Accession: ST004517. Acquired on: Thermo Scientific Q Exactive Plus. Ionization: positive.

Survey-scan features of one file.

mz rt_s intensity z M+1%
431.2764 740 1.7e6 1 34
685.6915 740 1.6e6 3 100
656.3413 740 1.5e6 3 105
475.3388 740 1.3e6 - -
302.2688 740 1.2e6 - -
332.3157 740 1.1e6 - -
953.9826 740 1.0e6 - -
304.2844 740 1.0e6 - -
381.3146 740 8.8e5 - -
931.4683 740 8.6e5 2 98
453.3566 740 8.6e5 - -
572.3995 740 8.3e5 1 31
435.3464 740 8.1e5 - -
563.3756 740 8.0e5 1 24
258.2791 740 7.5e5 - -
705.3604 740 6.4e5 - -
734.7105 740 6.1e5 - -
397.3097 740 6.1e5 - -
719.7021 740 5.7e5 - -
602.4467 740 5.6e5 - -
596.4099 740 5.2e5 - -
690.4995 740 5.1e5 - -
433.3307 740 4.8e5 - -
425.2901 740 4.6e5 - -
470.3317 740 3.6e6 1 27
244.2634 740 1.5e6 - -
568.1443 740 1.4e6 - -
541.3934 740 1.1e6 1 31
641.6657 740 9.8e5 3 73
887.4415 740 9.3e5 2 98
453.3055 740 9.1e5 1 21
690.3512 740 7.6e5 - -
464.3317 740 7.0e5 - -
909.4548 740 6.8e5 2 122
508.3576 740 5.3e5 2 53
486.3445 740 5.1e5 - -
442.3182 740 4.6e5 - -
843.4155 741 1.3e6 2 89
865.4288 741 1.0e6 2 107
399.1069 741 9.1e5 - -
